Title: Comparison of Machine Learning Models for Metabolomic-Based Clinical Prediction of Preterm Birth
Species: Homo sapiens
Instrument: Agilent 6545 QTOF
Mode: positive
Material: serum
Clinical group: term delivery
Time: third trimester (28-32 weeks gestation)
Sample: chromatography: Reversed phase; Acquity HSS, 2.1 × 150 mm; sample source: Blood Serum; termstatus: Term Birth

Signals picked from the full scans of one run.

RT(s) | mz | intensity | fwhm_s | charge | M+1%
305 | 990.086 | 3.9e2 | 11 | - | -
305 | 534.346 | 5.9e2 | 4 | - | -
305 | 934.552 | 4.9e2 | 19 | - | -
305 | 212.059 | 4.3e2 | 8 | - | -
306 | 177.089 | 1.8e3 | 4 | - | -
306 | 983.081 | 9.5e2 | 12 | 2 | 122
306 | 879.520 | 4.8e2 | 17 | - | -
306 | 317.156 | 7.1e2 | 4 | - | -
306 | 336.140 | 4.9e2 | 8 | - | -
306 | 124.557 | 9.1e2 | 6 | - | -
306 | 984.083 | 7.8e2 | 13 | - | -
306 | 199.131 | 5.1e2 | 3 | - | -
307 | 232.985 | 2.4e3 | 7 | - | -
307 | 927.547 | 1.2e3 | 12 | 2 | 95
307 | 509.291 | 7.8e2 | 5 | - | -
307 | 104.043 | 4.1e2 | 6 | - | -
307 | 277.103 | 4.0e2 | 18 | - | -
307 | 880.018 | 4.0e2 | 12 | - | -
307 | 384.204 | 1.1e3 | 3 | 2 | 35
307 | 990.586 | 4.8e2 | 15 | - | -
307 | 145.070 | 2.5e3 | 7 | - | -
307 | 213.146 | 2.4e3 | 3 | - | -
307 | 167.107 | 7.5e2 | 6 | - | -
307 | 984.581 | 4.6e2 | 17 | - | -
308 | 267.994 | 1.0e3 | 7 | - | -
308 | 125.096 | 7.7e2 | 8 | - | -
308 | 287.146 | 2.0e3 | 10 | - | -
308 | 253.140 | 1.2e3 | 22 | - | -
308 | 261.070 | 4.7e2 | 4 | - | -
308 | 935.550 | 3.9e2 | 19 | - | -
308 | 228.121 | 3.9e2 | 2 | - | -
309 | 823.485 | 5.0e2 | 20 | 2 | 81
309 | 483.292 | 4.6e2 | 4 | - | -
309 | 241.104 | 2.6e3 | 4 | 1 | 12
309 | 123.091 | 5.4e2 | 20 | - | -
310 | 251.088 | 1.5e3 | 4 | - | -
310 | 935.054 | 4.4e2 | 17 | - | -
310 | 848.499 | 4.2e2 | 3 | - | -
310 | 167.071 | 4.1e2 | 3 | - | -
310 | 300.216 | 8.1e2 | 3 | - | -
311 | 157.133 | 1.2e3 | 3 | - | -
311 | 269.099 | 1.8e3 | 3 | - | -
311 | 583.328 | 1.3e3 | 3 | - | -
311 | 436.258 | 5.8e2 | 7 | - | -
312 | 249.109 | 2.1e3 | 7 | - | -
312 | 240.121 | 7.0e2 | 4 | - | -
312 | 150.091 | 6.8e2 | 5 | - | -
312 | 405.208 | 7.2e2 | 8 | - | -
312 | 203.094 | 4.6e2 | 3 | - | -
312 | 406.216 | 1.1e3 | 3 | 2 | 43
312 | 131.085 | 5.9e2 | 5 | - | -
312 | 213.110 | 4.3e2 | 6 | - | -
313 | 164.104 | 1.6e3 | 4 | - | -
313 | 212.062 | 9.5e2 | 3 | - | -
313 | 107.513 | 5.7e2 | 3 | - | -
313 | 210.112 | 4.7e2 | 5 | - | -
313 | 553.317 | 4.4e2 | 6 | - | -
313 | 996.588 | 4.1e2 | 11 | - | -
313 | 135.044 | 9.2e2 | 4 | - | -
314 | 263.125 | 2.1e3 | 3 | - | -
314 | 885.521 | 4.6e2 | 12 | - | -
314 | 959.566 | 4.1e2 | 14 | 3 | 92
314 | 194.117 | 5.4e2 | 4 | - | -
315 | 217.107 | 9.5e2 | 4 | - | -
315 | 123.057 | 7.6e2 | 11 | - | -
315 | 135.080 | 4.5e2 | 5 | - | -
315 | 249.132 | 3.9e2 | 2 | - | -
315 | 173.081 | 4.2e2 | 3 | - | -
315 | 291.112 | 1.5e3 | 9 | - | -
316 | 709.776 | 1.9e3 | 3 | 2 | 74
316 | 209.114 | 1.8e3 | 13 | - | -
316 | 720.766 | 1.6e3 | 3 | 2 | 61
316 | 698.785 | 1.5e3 | 4 | 2 | 66
316 | 207.159 | 1.5e3 | 10 | - | -
316 | 725.743 | 4.4e2 | 2 | - | -
316 | 283.114 | 2.3e3 | 4 | - | -
316 | 717.758 | 1.8e3 | 3 | 2 | 60
316 | 316.172 | 1.6e3 | 5 | - | -
316 | 243.120 | 8.1e2 | 9 | - | -
316 | 191.068 | 5.5e2 | 5 | - | -
316 | 428.229 | 8.2e2 | 4 | 2 | 46
316 | 211.132 | 6.4e2 | 11 | - | -
316 | 289.104 | 5.9e2 | 5 | - | -
316 | 299.182 | 5.7e2 | 7 | - | -
316 | 296.154 | 4.6e2 | 12 | - | -
316 | 284.185 | 4.2e2 | 2 | - | -
317 | 317.192 | 2.4e3 | 9 | 1 | 18
317 | 222.110 | 6.6e2 | 4 | - | -
317 | 186.149 | 5.7e2 | 6 | - | -
317 | 241.140 | 5.2e2 | 16 | - | -
317 | 922.878 | 4.0e2 | 9 | - | -
317 | 171.081 | 4.0e2 | 2 | - | -
317 | 297.130 | 2.1e3 | 4 | 1 | 14
317 | 321.130 | 8.7e2 | 8 | - | -
318 | 386.240 | 6.7e2 | 4 | - | -
318 | 221.078 | 4.9e2 | 3 | - | -
318 | 497.308 | 4.4e2 | 7 | - | -
318 | 121.102 | 4.4e2 | 1 | - | -
318 | 208.130 | 2.3e3 | 5 | - | -
318 | 279.120 | 1.7e3 | 6 | - | -
318 | 206.115 | 1.2e3 | 3 | - | -
318 | 325.169 | 4.1e2 | 3 | - | -
318 | 231.158 | 2.0e3 | 3 | - | -
318 | 139.112 | 4.1e2 | 4 | - | -
318 | 383.203 | 4.1e2 | 4 | - | -
319 | 343.172 | 2.5e3 | 6 | 1 | 22
319 | 253.104 | 2.4e3 | 6 | 1 | 15
319 | 329.156 | 8.7e2 | 7 | - | -
319 | 144.062 | 5.9e2 | 3 | - | -
319 | 225.146 | 4.3e2 | 8 | - | -
320 | 327.176 | 5.7e2 | 9 | - | -
320 | 480.285 | 4.8e2 | 8 | - | -
320 | 450.242 | 7.8e2 | 4 | - | -
321 | 267.156 | 1.5e3 | 5 | - | -
321 | 231.023 | 2.7e3 | 3 | - | -
321 | 479.281 | 2.1e3 | 7 | - | -
321 | 265.104 | 8.4e2 | 13 | - | -
321 | 222.117 | 4.2e2 | 7 | - | -
321 | 197.078 | 1.5e3 | 4 | - | -
322 | 293.135 | 1.3e3 | 11 | 1 | 18
322 | 449.234 | 5.7e2 | 8 | - | -
322 | 245.115 | 5.7e2 | 4 | - | -
322 | 325.125 | 2.3e3 | 3 | - | -
323 | 163.073 | 7.8e2 | 3 | - | -
323 | 249.109 | 2.1e3 | 6 | - | -
323 | 171.102 | 1.4e3 | 11 | - | -
323 | 266.047 | 8.4e2 | 8 | - | -
323 | 90.008 | 8.4e2 | 34 | - | -
323 | 275.088 | 7.3e2 | 3 | - | -
324 | 240.193 | 6.1e2 | 3 | - | -
324 | 385.158 | 6.4e2 | 8 | - | -
324 | 153.091 | 1.8e3 | 10 | - | -
324 | 472.256 | 6.7e2 | 3 | - | -
324 | 311.145 | 6.1e2 | 11 | - | -
324 | 250.074 | 4.7e2 | 10 | - | -
325 | 125.541 | 1.9e3 | 11 | - | -
325 | 208.065 | 5.9e2 | 10 | - | -
325 | 331.172 | 5.6e2 | 11 | - | -
325 | 190.076 | 4.3e2 | 7 | - | -
325 | 197.117 | 1.2e3 | 3 | - | -
325 | 272.185 | 1.2e3 | 3 | - | -
325 | 167.038 | 7.6e2 | 9 | - | -
325 | 96.023 | 5.6e2 | 7 | - | -
325 | 209.049 | 1.8e3 | 10 | - | -
326 | 213.121 | 1.3e3 | 4 | - | -
326 | 638.723 | 8.9e2 | 4 | 2 | 60
326 | 112.084 | 9.4e2 | 9 | - | -
326 | 619.750 | 9.1e2 | 2 | 2 | 62
326 | 125.095 | 9.0e2 | 11 | - | -
326 | 183.101 | 9.0e2 | 4 | - | -
326 | 630.740 | 4.3e2 | 2 | - | -
327 | 523.307 | 1.2e3 | 7 | 1 | 25
327 | 286.200 | 9.2e2 | 4 | - | -
327 | 179.106 | 5.0e2 | 7 | - | -
327 | 163.133 | 2.8e3 | 3 | - | -
327 | 399.234 | 4.2e2 | 2 | - | -
327 | 121.556 | 4.2e2 | 2 | - | -
327 | 247.088 | 9.6e2 | 3 | - | -
327 | 101.043 | 5.0e2 | 3 | - | -
327 | 145.017 | 4.2e2 | 3 | - | -
328 | 221.078 | 2.1e3 | 4 | - | -
328 | 373.182 | 1.0e3 | 3 | - | -
328 | 107.070 | 5.4e2 | 3 | - | -
328 | 425.300 | 1.7e3 | 3 | - | -
328 | 494.268 | 6.9e2 | 4 | - | -
328 | 147.043 | 5.5e2 | 2 | - | -
328 | 493.261 | 4.4e2 | 5 | - | -
328 | 215.127 | 5.1e2 | 9 | - | -
329 | 283.115 | 9.8e2 | 5 | - | -
329 | 183.082 | 4.8e2 | 4 | - | -
329 | 287.146 | 2.2e3 | 4 | 1 | 12
329 | 90.507 | 1.1e3 | 71 | - | -
329 | 223.169 | 1.1e3 | 4 | - | -
330 | 123.081 | 2.1e3 | 4 | - | -
330 | 279.120 | 2.0e3 | 9 | - | -
330 | 241.204 | 1.7e3 | 4 | 2 | 36
330 | 182.190 | 7.2e2 | 4 | - | -
330 | 124.533 | 4.1e2 | 2 | - | -
330 | 343.172 | 2.0e3 | 4 | 1 | 14
330 | 213.049 | 8.0e2 | 3 | - | -
330 | 109.064 | 5.4e2 | 8 | - | -
330 | 273.168 | 1.1e3 | 5 | - | -
330 | 195.090 | 4.7e2 | 8 | - | -
330 | 131.929 | 3.9e2 | 12 | - | -
331 | 214.143 | 4.5e2 | 4 | - | -
331 | 134.547 | 1.1e3 | 3 | - | -
331 | 197.078 | 9.0e2 | 4 | - | -
331 | 233.076 | 8.9e2 | 4 | - | -
331 | 406.248 | 8.4e2 | 8 | - | -
331 | 227.059 | 7.8e2 | 4 | - | -
332 | 211.094 | 1.2e3 | 5 | - | -
332 | 567.333 | 8.6e2 | 6 | - | -
332 | 516.281 | 4.7e2 | 3 | - | -
332 | 69.994 | 4.0e2 | 26 | - | -
332 | 272.155 | 3.9e2 | 8 | - | -
333 | 299.182 | 5.8e2 | 8 | - | -
333 | 375.198 | 5.2e2 | 11 | - | -
333 | 123.091 | 4.6e2 | 10 | - | -
334 | 291.120 | 8.7e2 | 5 | - | -
334 | 154.123 | 8.6e2 | 3 | - | -
334 | 225.146 | 7.5e2 | 5 | - | -
334 | 216.196 | 4.8e2 | 3 | - | -
335 | 160.991 | 2.0e3 | 3 | - | -
335 | 538.294 | 5.8e2 | 3 | - | -
335 | 234.993 | 5.6e2 | 3 | - | -
335 | 91.504 | 5.2e2 | 49 | - | -
335 | 323.146 | 3.9e2 | 12 | - | -
335 | 235.154 | 1.9e3 | 5 | - | -
335 | 283.151 | 1.9e3 | 5 | 1 | 17
335 | 202.017 | 1.5e3 | 3 | - | -
335 | 217.990 | 1.4e3 | 3 | - | -
335 | 208.035 | 7.8e2 | 3 | - | -
335 | 269.136 | 2.7e3 | 7 | 1 | 12
335 | 101.060 | 1.7e3 | 5 | - | -
335 | 262.987 | 5.6e2 | 3 | - | -
335 | 252.180 | 4.9e2 | 5 | - | -
336 | 137.054 | 6.0e2 | 5 | - | -
336 | 239.125 | 1.5e3 | 5 | - | -
336 | 159.064 | 4.7e2 | 2 | - | -
337 | 197.115 | 8.9e2 | 5 | - | -
337 | 611.359 | 6.6e2 | 6 | - | -
337 | 267.120 | 2.3e3 | 12 | 1 | 18
337 | 244.155 | 4.7e2 | 7 | - | -
337 | 272.118 | 3.9e2 | 3 | - | -
337 | 245.174 | 6.5e2 | 3 | - | -
338 | 351.111 | 5.6e2 | 3 | - | -
338 | 208.131 | 5.2e2 | 10 | - | -
338 | 172.028 | 1.8e3 | 4 | - | -
338 | 235.093 | 1.5e3 | 5 | - | -
338 | 161.065 | 1.0e3 | 4 | - | -
338 | 291.051 | 6.1e2 | 4 | - | -
338 | 209.079 | 5.4e2 | 12 | - | -
338 | 482.189 | 4.2e2 | 2 | - | -
338 | 99.080 | 2.4e3 | 4 | - | -
338 | 218.087 | 1.3e3 | 3 | - | -
338 | 71.085 | 1.1e3 | 4 | - | -
338 | 201.096 | 1.0e3 | 3 | - | -
338 | 465.199 | 9.5e2 | 3 | - | -
338 | 307.151 | 8.4e2 | 7 | - | -
338 | 136.056 | 5.8e2 | 5 | - | -
338 | 112.991 | 5.6e2 | 4 | - | -
338 | 434.158 | 5.3e2 | 2 | - | -
338 | 296.156 | 4.4e2 | 2 | - | -
339 | 217.081 | 2.8e3 | 3 | - | -
339 | 191.128 | 2.2e3 | 3 | - | -
339 | 292.070 | 1.6e3 | 4 | - | -
339 | 109.101 | 1.3e3 | 5 | - | -
339 | 202.113 | 6.0e2 | 2 | - | -
339 | 86.517 | 5.9e2 | 7 | - | -
339 | 155.107 | 5.2e2 | 4 | - | -
339 | 211.101 | 5.1e2 | 2 | - | -
339 | 211.064 | 4.6e2 | 3 | - | -
339 | 189.089 | 4.2e2 | 3 | - | -
339 | 285.065 | 8.8e2 | 5 | - | -
339 | 127.112 | 6.2e2 | 4 | - | -
339 | 156.068 | 4.7e2 | 4 | - | -
339 | 117.091 | 4.6e2 | 4 | - | -
339 | 401.183 | 4.3e2 | 2 | - | -
339 | 126.549 | 6.8e2 | 6 | - | -
339 | 247.092 | 4.4e2 | 4 | - | -
340 | 177.088 | 1.7e3 | 4 | - | -
340 | 186.221 | 9.9e2 | 5 | - | -
340 | 303.119 | 3.9e2 | 3 | - | -
340 | 419.224 | 5.1e2 | 11 | - | -
340 | 188.107 | 4.4e2 | 2 | - | -
341 | 191.031 | 9.9e2 | 3 | - | -
341 | 184.206 | 5.8e2 | 5 | - | -
341 | 273.120 | 5.2e2 | 4 | - | -
341 | 299.145 | 4.0e2 | 9 | - | -
341 | 122.096 | 5.5e2 | 6 | - | -
341 | 234.112 | 1.3e3 | 4 | - | -
341 | 235.130 | 1.0e3 | 3 | - | -
341 | 103.955 | 5.7e2 | 55 | - | -
341 | 355.126 | 4.0e2 | 2 | - | -
342 | 139.112 | 4.6e2 | 7 | - | -
342 | 416.315 | 7.7e2 | 3 | - | -
342 | 220.131 | 7.7e2 | 4 | - | -
342 | 181.120 | 6.3e2 | 4 | - | -
343 | 493.297 | 2.7e3 | 7 | 1 | 20
343 | 191.067 | 4.1e2 | 5 | - | -
344 | 261.109 | 5.3e2 | 5 | - | -
344 | 199.094 | 4.2e2 | 10 | - | -
344 | 333.144 | 2.4e3 | 4 | 1 | 17
344 | 207.159 | 1.1e3 | 3 | - | -
344 | 267.156 | 1.0e3 | 6 | - | -
344 | 247.154 | 4.3e2 | 3 | - | -
344 | 280.164 | 4.1e2 | 3 | - | -
345 | 233.201 | 1.3e3 | 4 | - | -
345 | 463.250 | 4.9e2 | 9 | - | -
345 | 122.964 | 4.1e2 | 11 | - | -
345 | 123.091 | 4.0e2 | 3 | - | -
345 | 250.141 | 5.8e2 | 5 | - | -
345 | 88.509 | 4.7e2 | 11 | - | -
346 | 153.127 | 1.1e3 | 3 | - | -
346 | 151.070 | 9.7e2 | 3 | - | -
346 | 224.127 | 8.1e2 | 3 | - | -
346 | 227.164 | 5.6e2 | 3 | - | -
346 | 263.186 | 4.8e2 | 3 | - | -
346 | 228.099 | 4.7e2 | 2 | - | -
346 | 355.126 | 6.5e2 | 4 | - | -
346 | 135.117 | 6.5e2 | 3 | - | -
346 | 250.164 | 4.2e2 | 4 | - | -
346 | 347.138 | 4.0e2 | 3 | - | -
346 | 259.130 | 4.0e2 | 7 | - | -
346 | 263.184 | 3.9e2 | 3 | - | -
347 | 98.984 | 9.4e2 | 4 | - | -
347 | 309.226 | 9.0e2 | 7 | - | -
347 | 174.091 | 6.2e2 | 6 | - | -
347 | 393.179 | 5.4e2 | 6 | - | -
347 | 315.176 | 4.9e2 | 5 | - | -
347 | 310.200 | 6.2e2 | 6 | - | -
348 | 357.188 | 2.8e3 | 6 | 1 | 18
348 | 309.130 | 7.1e2 | 8 | - | -
348 | 164.070 | 5.3e2 | 3 | - | -
348 | 537.323 | 2.1e3 | 8 | 1 | 21
348 | 265.104 | 1.1e3 | 4 | - | -
348 | 421.221 | 4.4e2 | 2 | - | -
349 | 314.232 | 9.0e2 | 3 | - | -
349 | 203.104 | 7.5e2 | 3 | - | -
349 | 241.140 | 1.8e3 | 5 | - | -
349 | 123.081 | 1.4e3 | 5 | - | -
349 | 274.141 | 1.1e3 | 4 | - | -
349 | 169.086 | 9.8e2 | 14 | - | -
349 | 238.142 | 7.4e2 | 3 | - | -
349 | 269.099 | 7.3e2 | 7 | - | -
349 | 156.068 | 9.1e2 | 8 | - | -
349 | 200.128 | 7.9e2 | 3 | - | -
349 | 300.216 | 4.5e2 | 2 | - | -
349 | 206.115 | 4.0e2 | 4 | - | -
350 | 251.089 | 2.4e3 | 9 | 1 | 16
350 | 156.051 | 4.0e2 | 6 | - | -
350 | 246.130 | 6.5e2 | 4 | - | -
350 | 341.190 | 4.6e2 | 4 | - | -
350 | 359.007 | 4.3e2 | 3 | - | -
350 | 324.135 | 1.2e3 | 4 | - | -
350 | 225.110 | 8.8e2 | 5 | - | -
350 | 332.120 | 7.9e2 | 5 | - | -
350 | 112.991 | 7.7e2 | 8 | - | -
350 | 245.047 | 7.5e2 | 3 | - | -
350 | 336.087 | 7.1e2 | 5 | - | -
350 | 311.146 | 5.7e2 | 8 | - | -
350 | 285.066 | 4.9e2 | 8 | - | -
350 | 140.068 | 4.8e2 | 10 | - | -
350 | 189.050 | 4.3e2 | 4 | - | -
350 | 416.148 | 4.2e2 | 3 | - | -
350 | 426.676 | 4.1e2 | 2 | - | -
350 | 231.107 | 4.1e2 | 4 | - | -
351 | 307.157 | 2.6e3 | 3 | 2 | 27
351 | 425.211 | 2.5e3 | 3 | 1 | 16
351 | 343.067 | 2.4e3 | 4 | - | -
351 | 281.098 | 2.3e3 | 5 | - | -
351 | 155.038 | 2.0e3 | 4 | - | -
351 | 419.194 | 1.9e3 | 4 | 1 | 20
351 | 297.062 | 1.6e3 | 3 | - | -
351 | 223.048 | 1.6e3 | 3 | - | -
351 | 205.083 | 1.6e3 | 6 | - | -
351 | 219.090 | 1.4e3 | 3 | 2 | 32
351 | 161.065 | 1.3e3 | 8 | - | -
351 | 273.070 | 9.2e2 | 5 | - | -
351 | 456.141 | 9.1e2 | 3 | - | -
351 | 117.091 | 8.5e2 | 3 | - | -
351 | 298.172 | 7.9e2 | 3 | - | -
351 | 533.187 | 5.2e2 | 4 | - | -
351 | 375.004 | 4.7e2 | 3 | - | -
351 | 335.102 | 4.2e2 | 2 | - | -
351 | 303.081 | 4.1e2 | 3 | - | -
351 | 319.083 | 4.0e2 | 2 | - | -
351 | 212.098 | 2.7e3 | 3 | 2 | 21
351 | 202.113 | 2.5e3 | 4 | 2 | 29
351 | 313.148 | 2.4e3 | 4 | 2 | 36
351 | 321.122 | 2.1e3 | 4 | 1 | 18
351 | 229.076 | 1.5e3 | 5 | - | -
351 | 360.056 | 1.1e3 | 3 | - | -
351 | 403.228 | 9.8e2 | 4 | - | -
351 | 217.589 | 8.6e2 | 4 | - | -
351 | 131.929 | 8.2e2 | 4 | - | -
351 | 327.143 | 7.6e2 | 4 | - | -
351 | 331.617 | 6.6e2 | 4 | - | -
351 | 296.108 | 5.7e2 | 3 | - | -
351 | 469.193 | 5.4e2 | 3 | - | -
351 | 203.110 | 5.2e2 | 5 | - | -
351 | 449.222 | 4.9e2 | 3 | - | -
351 | 90.976 | 4.9e2 | 4 | - | -
351 | 293.053 | 4.7e2 | 4 | - | -
351 | 281.024 | 3.9e2 | 3 | - | -
351 | 297.172 | 2.8e3 | 3 | 2 | 45
351 | 71.085 | 2.1e3 | 6 | - | -
351 | 235.092 | 2.1e3 | 6 | - | -
351 | 107.966 | 1.2e3 | 4 | - | -
351 | 263.058 | 9.5e2 | 4 | - | -
351 | 345.158 | 7.7e2 | 3 | - | -
351 | 333.038 | 4.7e2 | 3 | - | -
351 | 220.086 | 4.7e2 | 3 | - | -
351 | 334.138 | 4.4e2 | 4 | - | -
351 | 312.648 | 4.3e2 | 2 | - | -
351 | 88.932 | 4.3e2 | 19 | - | -
352 | 190.001 | 7.1e2 | 5 | - | -
352 | 217.087 | 5.8e2 | 5 | - | -
352 | 432.163 | 5.2e2 | 3 | - | -
352 | 186.005 | 4.4e2 | 6 | - | -
